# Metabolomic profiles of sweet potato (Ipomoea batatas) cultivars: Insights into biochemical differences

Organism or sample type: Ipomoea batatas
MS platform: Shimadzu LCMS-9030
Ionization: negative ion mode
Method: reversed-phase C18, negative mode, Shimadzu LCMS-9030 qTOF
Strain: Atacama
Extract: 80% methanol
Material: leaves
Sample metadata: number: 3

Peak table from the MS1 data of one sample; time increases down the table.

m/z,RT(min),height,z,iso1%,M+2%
336.1300,0.56,1.0e3,-,-,-
199.0328,0.57,2.2e3,-,-,-
286.8647,0.57,1.6e3,-,-,-
401.0166,0.57,1.4e3,-,-,-
180.9223,0.57,1.3e3,-,-,-
296.8821,0.57,1.2e3,-,-,-
128.9591,0.57,3.5e3,-,-,-
545.1130,0.57,2.8e3,1,23,-
154.0617,0.57,2.5e3,-,-,-
215.0078,0.57,1.1e3,-,-,-
370.8277,0.57,1.1e3,-,-,-
535.0850,0.58,1.1e3,-,-,-
145.0615,0.58,3.0e3,-,-,-
104.0348,0.58,1.6e3,-,-,-
325.1257,0.58,1.6e3,-,-,-
113.0242,0.58,1.6e3,-,-,-
253.0930,0.59,3.8e3,-,-,-
311.1091,0.59,3.6e3,1,17,-
453.1191,0.59,3.1e3,1,16,-
284.0986,0.59,1.9e3,-,-,-
143.0346,0.59,1.1e3,-,-,-
259.0435,0.59,2.2e3,-,-,-
275.0174,0.59,2.0e3,-,-,-
547.1997,0.59,1.4e3,-,-,-
455.1021,0.59,1.1e3,-,-,-
446.1527,0.59,2.0e3,-,-,-
118.0505,0.59,1.9e3,-,-,-
119.0344,0.59,1.8e3,-,-,-
460.1673,0.59,1.8e3,-,-,-
361.0658,0.59,1.4e3,-,-,-
220.0823,0.59,1.1e3,-,-,-
463.0457,0.59,1.0e3,-,-,-
146.0454,0.60,3.8e3,-,-,-
487.1781,0.60,2.7e3,-,-,-
298.1144,0.60,2.3e3,-,-,-
345.0909,0.60,1.2e3,-,-,-
437.0709,0.60,1.0e3,-,-,-
242.0518,0.60,2.8e3,-,-,-
135.0296,0.60,2.8e3,-,-,-
367.1065,0.60,2.5e3,-,-,-
422.0788,0.60,2.4e3,-,-,-
395.0610,0.60,1.5e3,-,-,-
365.0503,0.60,1.3e3,-,-,-
486.2199,0.60,1.2e3,-,-,-
319.0571,0.60,1.2e3,-,-,-
209.0653,0.60,1.1e3,-,-,-
401.1307,0.60,3.1e3,1,19,-
447.1366,0.60,2.7e3,-,-,-
149.0452,0.60,2.7e3,-,-,-
477.1457,0.60,2.3e3,-,-,-
180.0594,0.60,2.1e3,-,-,-
445.1567,0.60,2.0e3,-,-,-
105.0188,0.60,1.5e3,-,-,-
491.1628,0.60,1.1e3,-,-,-
431.1420,0.60,1.0e3,-,-,-
289.0696,0.61,3.7e3,-,-,-
291.0493,0.61,3.7e3,-,-,-
195.0507,0.61,3.3e3,-,-,-
488.1639,0.61,2.2e3,-,-,-
277.0332,0.61,2.1e3,-,-,-
316.0882,0.61,1.6e3,-,-,-
186.0256,0.61,1.5e3,-,-,-
415.0418,0.61,1.5e3,-,-,-
132.0299,0.61,1.3e3,-,-,-
363.0341,0.61,2.8e3,-,-,-
507.1579,0.61,2.4e3,-,-,-
208.0542,0.61,1.6e3,-,-,-
347.0601,0.62,1.9e3,-,-,-
445.1210,0.62,1.5e3,-,-,-
435.1262,0.62,1.7e3,-,-,-
177.0400,0.62,1.0e3,-,-,-
134.0173,0.62,2.2e3,-,-,-
601.1761,0.63,3.5e3,-,-,-
475.1312,0.63,2.9e3,1,26,-
421.0397,0.63,2.5e3,-,-,-
549.1680,0.63,2.1e3,-,-,-
254.0152,0.63,1.1e3,-,-,-
267.0722,0.63,2.2e3,-,-,-
326.9804,0.63,1.8e3,-,-,-
384.0868,0.63,1.5e3,-,-,-
337.0775,0.63,1.0e3,-,-,-
513.0152,0.63,1.0e3,-,-,-
405.0646,0.63,1.4e3,-,-,-
239.0771,0.64,4.3e3,-,-,-
391.1061,0.64,3.5e3,1,22,-
223.0458,0.64,1.6e3,-,-,-
454.1095,0.64,1.5e3,-,-,-
173.0452,0.64,1.2e3,-,-,-
571.0930,0.64,1.2e3,-,-,-
303.0485,0.64,2.3e3,-,-,-
254.0515,0.64,1.7e3,-,-,-
436.9963,0.64,1.3e3,-,-,-
390.1105,0.64,1.3e3,-,-,-
237.0613,0.64,9.8e2,-,-,-
663.0658,0.64,1.2e3,-,-,-
321.0631,0.64,1.1e3,-,-,-
181.0714,0.65,2.6e3,-,-,-
707.0183,0.65,1.1e3,-,-,-
259.0225,0.65,1.8e3,-,-,-
332.0676,0.66,1.1e3,-,-,-
